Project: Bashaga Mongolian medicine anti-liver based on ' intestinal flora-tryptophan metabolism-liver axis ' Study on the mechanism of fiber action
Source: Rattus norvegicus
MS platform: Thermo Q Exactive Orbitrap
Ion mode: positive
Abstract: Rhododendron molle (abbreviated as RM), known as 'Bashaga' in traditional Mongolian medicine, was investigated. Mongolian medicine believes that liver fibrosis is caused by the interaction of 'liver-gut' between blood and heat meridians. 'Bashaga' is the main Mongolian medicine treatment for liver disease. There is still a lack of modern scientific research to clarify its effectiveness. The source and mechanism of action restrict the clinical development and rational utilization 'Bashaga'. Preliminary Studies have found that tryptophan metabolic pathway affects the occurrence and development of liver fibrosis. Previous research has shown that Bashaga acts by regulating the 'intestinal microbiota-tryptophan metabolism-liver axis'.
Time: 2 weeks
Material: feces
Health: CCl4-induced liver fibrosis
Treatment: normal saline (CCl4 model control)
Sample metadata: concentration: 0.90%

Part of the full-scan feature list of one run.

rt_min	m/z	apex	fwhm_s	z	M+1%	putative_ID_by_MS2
10.86	633.4543	3.3e6	6	1	32
10.86	273.2578	3.0e6	6	-	-	C20H33+
10.89	584.4734	9.7e6	9	1	38
10.89	313.2738	6.1e6	6	1	22
10.89	335.2558	4.9e6	6	-	-
10.89	589.4285	2.6e6	6	-	-
10.89	299.2583	2.4e6	9	-	-
10.93	540.4473	8.1e6	9	1	31	C28H62NO8+
10.93	545.4024	2.9e6	6	1	34
10.93	481.3657	2.1e6	15	-	-
10.97	411.3621	5.6e7	8	1	29	C29H47O+
10.97	393.3515	1.1e7	8	1	29
10.97	328.3210	8.6e6	8	-	-
10.97	189.1640	3.6e6	8	-	-	C14H21+
10.97	217.1953	3.4e6	8	-	-	C16H25+
10.97	496.4210	3.3e6	8	-	-
10.97	501.3762	2.0e6	6	1	34
10.97	177.1640	2.0e6	8	-	-
11.00	124.0872	1.6e7	8	1	6	C6H10N3+
11.00	144.9823	7.9e6	47	-	-
11.00	146.9805	3.4e6	79	-	-
11.04	446.3391	2.8e6	6	-	-
11.04	483.3083	2.2e6	6	-	-
11.07	308.2947	3.4e6	6	1	23
11.11	485.3603	1.0e7	9	1	30
11.14	109.0228	2.0e6	19	-	-
11.18	677.4972	2.9e6	19	1	54
11.22	647.4856	2.6e6	17	1	39
11.25	427.3573	1.8e7	8	1	30	C29H47O2+
11.25	409.3467	1.7e7	8	1	31	C29H45O+
11.25	146.1177	4.6e6	92	-	-	C7H16NO2+
11.25	403.3573	2.1e6	8	-	-	C27H47O2+
11.29	406.3293	6.4e6	13	1	24
11.29	338.3418	4.1e6	15	1	21	C22H44NO+
11.29	445.3679	3.5e6	13	1	30	C29H49O3+
11.29	378.3368	2.2e6	6	-	-
11.32	645.4700	2.7e6	21	1	42
11.50	439.3574	2.3e6	9	-	-
11.54	293.2476	4.5e6	9	1	21	C19H33O2+
11.57	459.3470	1.7e7	6	1	37	C29H47O4+
11.57	411.3623	2.3e6	13	-	-	C29H47O+
11.61	139.9880	1.4e7	26	-	-
11.61	124.0872	1.3e7	9	-	-	C6H10N3+
11.61	123.0794	2.1e6	17	-	-
11.64	425.3779	4.2e6	6	1	33	C30H49O+
11.64	107.9673	2.5e6	51	-	-
11.72	433.2851	3.2e7	6	1	28
11.72	432.2775	7.6e6	6	-	-
11.72	417.2542	4.3e6	6	1	31
11.75	409.3468	4.1e6	9	-	-	C29H45O+
11.79	124.0872	1.4e7	9	1	6	C6H10N3+
11.82	284.2948	4.9e7	9	1	19
11.86	407.3673	5.5e6	11	1	29	C30H47+
11.86	465.3706	5.2e6	6	1	31
11.89	136.0217	2.2e6	141	1	8	C7H6NS+
12.00	112.0183	9.6e6	13	-	-
12.04	310.3105	3.4e6	6	-	-
12.07	102.0919	2.6e6	130	-	-	C5H12NO+
12.11	112.0184	1.1e7	28	-	-
12.14	139.9880	2.1e7	53	-	-
12.14	141.9835	8.1e6	60	-	-
12.18	124.0872	3.1e7	9	1	6
12.18	123.0794	5.9e6	13	-	-
12.18	385.3465	2.1e6	11	1	27
12.25	110.0205	3.0e7	6	-	-
12.25	128.1437	3.5e6	139	-	-
12.25	463.3548	2.9e6	13	1	34
12.25	110.5222	2.3e6	8	-	-
12.25	423.3621	2.2e6	13	1	33
12.28	107.9673	4.1e6	34	-	-
12.32	605.4750	1.0e7	8	1	37
12.32	583.4932	6.6e6	6	1	40
12.32	326.3418	2.9e6	6	-	-
12.36	427.3571	1.4e7	8	1	32
12.36	445.3678	1.1e7	15	-	-	C29H49O3+
12.36	446.3734	5.9e6	8	1	23
12.36	468.3574	2.9e6	6	-	-
12.39	146.1177	6.8e6	62	1	8	C7H16NO2+
12.39	201.9757	2.6e6	45	-	-
12.43	310.3105	3.1e6	8	-	-
12.46	110.0205	9.4e6	21	-	-
12.46	111.5223	2.6e6	43	-	-
12.53	124.0873	1.1e8	13	1	6	C6H10N3+
12.53	123.0795	2.5e7	9	-	-
12.60	393.2975	1.1e7	9	1	24
12.60	437.3392	4.0e6	9	1	38
12.60	415.3572	3.8e6	9	1	34
12.60	397.3467	2.6e6	9	1	31	C28H45O+
12.60	371.3158	2.1e6	9	-	-	Di(2-ethylhexyl) adipate, C22H42O4 [M+H]+
12.71	425.3778	2.8e6	9	1	33	C30H49O+
12.78	124.0872	5.1e7	9	1	7
12.78	123.0794	1.1e7	9	-	-
12.85	437.3393	3.3e6	13	1	37
12.93	410.3182	3.1e6	9	-	-
